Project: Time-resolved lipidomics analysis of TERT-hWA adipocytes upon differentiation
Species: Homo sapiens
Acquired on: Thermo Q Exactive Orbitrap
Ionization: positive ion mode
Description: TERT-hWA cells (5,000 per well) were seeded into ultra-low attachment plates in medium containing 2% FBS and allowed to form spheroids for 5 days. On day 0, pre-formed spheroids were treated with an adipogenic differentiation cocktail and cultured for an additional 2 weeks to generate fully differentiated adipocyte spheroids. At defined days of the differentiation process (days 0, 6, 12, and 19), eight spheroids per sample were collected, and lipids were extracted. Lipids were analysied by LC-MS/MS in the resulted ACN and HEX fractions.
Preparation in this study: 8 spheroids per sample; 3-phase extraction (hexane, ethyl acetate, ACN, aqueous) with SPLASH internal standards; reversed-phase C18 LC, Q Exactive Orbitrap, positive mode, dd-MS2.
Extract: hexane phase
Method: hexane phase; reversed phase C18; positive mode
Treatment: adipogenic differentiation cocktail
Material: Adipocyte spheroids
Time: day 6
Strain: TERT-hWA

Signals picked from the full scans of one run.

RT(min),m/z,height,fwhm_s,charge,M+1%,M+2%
3.89,384.311,2.3e5,13,-,-,-
3.89,378.358,2.2e5,104,-,-,-
3.89,304.895,1.6e5,265,-,-,-
3.89,296.243,9.1e4,561,-,-,-
3.89,654.333,8.5e4,32,-,-,-
3.89,488.376,8.4e4,11,-,-,-
3.89,491.374,7.6e4,75,-,-,-
3.89,332.332,6.3e4,37,-,-,-
3.94,409.234,1.9e5,16,-,-,-
3.94,270.279,1.9e5,16,-,-,-
3.94,628.501,1.9e5,13,1,32,-
3.94,475.375,1.5e5,11,-,-,-
3.94,288.922,1.5e5,329,-,-,-
3.94,452.338,9.2e4,182,-,-,-
3.94,440.870,8.9e4,171,-,-,-
3.94,356.910,8.6e4,383,-,-,-
3.94,304.300,6.2e4,13,-,-,-
3.94,359.254,6.0e4,469,-,-,-
3.94,682.364,5.9e4,98,1,47,-
3.94,535.401,5.6e4,83,-,-,-
3.94,320.279,5.6e4,16,-,-,-
3.94,266.850,4.2e4,27,-,-,-
3.94,299.350,4.0e4,59,-,-,-
3.94,285.335,3.9e4,157,-,-,-
3.98,362.853,5.8e4,246,-,-,-
3.98,377.327,5.3e4,104,-,-,-
3.98,482.856,4.1e4,206,-,-,-
3.98,283.150,3.8e4,21,-,-,-
3.98,398.400,3.5e4,118,-,-,-
3.98,370.129,3.3e4,177,-,-,-
3.98,457.277,2.8e4,34,-,-,-
3.98,297.279,2.6e4,72,-,-,-
3.98,257.100,2.2e4,19,-,-,-
4.03,357.243,2.5e5,16,-,-,-
4.03,301.180,2.1e5,8,-,-,-
4.03,584.474,1.9e5,21,-,-,-
4.03,372.882,7.1e4,308,-,-,-
4.03,424.898,5.4e4,340,-,-,-
4.03,296.863,3.4e4,40,-,-,-
4.07,258.207,3.5e4,384,-,-,-
4.07,450.380,3.1e4,22,-,-,-
4.07,256.821,2.3e4,22,-,-,-
4.12,540.448,2.4e5,27,1,32,-
4.12,328.285,2.5e4,27,-,-,-
4.12,352.825,2.3e4,32,-,-,-
4.16,405.183,1.9e5,13,-,-,-
4.16,440.316,9.4e4,16,-,-,-
4.16,398.270,8.6e4,13,-,-,-
4.16,454.331,5.1e4,32,-,-,-
4.16,340.794,4.0e4,67,-,-,-
4.16,275.237,4.0e4,91,-,-,-
4.16,400.379,3.9e4,13,-,-,-
4.16,261.222,2.8e4,157,-,-,-
4.16,422.348,2.8e4,19,-,-,-
4.16,404.821,2.6e4,32,-,-,-
4.16,273.221,2.5e4,11,-,-,-
4.16,329.361,2.3e4,22,-,-,-
4.16,368.265,2.1e4,24,-,-,-
4.16,349.237,2.1e4,22,-,-,-
4.21,582.208,2.3e5,19,1,55,32
4.21,371.101,6.7e4,35,-,-,-
4.21,331.223,2.8e4,37,-,-,-
4.21,337.314,2.3e4,29,-,-,-
4.21,521.327,2.1e4,32,-,-,-
4.25,537.150,2.6e4,11,-,-,-
4.25,304.300,2.5e4,16,-,-,-
4.30,313.274,8.2e4,24,-,-,-
4.30,285.221,2.4e4,19,-,-,-
4.30,284.222,2.2e4,35,-,-,-
4.30,480.158,2.2e4,37,-,-,-
4.34,330.301,1.7e5,13,-,-,-
4.34,335.256,6.8e4,19,-,-,-
4.34,295.263,6.2e4,19,-,-,-
4.34,418.810,2.7e4,67,-,-,-
4.34,352.233,2.6e4,32,-,-,-
4.39,401.305,2.2e5,11,-,-,-
4.39,256.264,1.5e5,51,-,-,-
4.39,446.363,1.3e5,11,-,-,-
4.39,579.427,5.0e4,51,2,59,-
4.39,557.916,3.3e4,62,-,-,-
4.39,508.189,3.1e4,78,-,-,-
4.39,378.322,2.8e4,45,-,-,-
4.39,623.453,2.7e4,24,-,-,-
4.39,271.227,2.2e4,16,-,-,-
4.39,285.243,2.1e4,21,-,-,-
4.43,288.232,1.7e5,8,-,-,-
4.43,486.359,7.1e4,13,-,-,-
4.43,308.295,6.3e4,13,-,-,-
4.43,391.342,5.5e4,24,-,-,-
4.43,601.440,3.1e4,43,-,-,-
4.43,261.110,2.9e4,37,-,-,-
4.48,459.266,2.3e5,8,1,33,-
4.48,400.285,1.2e5,8,-,-,-
4.48,282.279,9.5e4,16,-,-,-
4.48,477.297,6.3e4,16,-,-,-
4.48,500.395,2.5e4,11,-,-,-
4.52,470.364,2.0e5,11,-,-,-
4.52,365.816,2.4e4,35,-,-,-
4.56,392.374,1.9e5,21,1,19,-
4.56,347.316,1.0e5,13,-,-,-
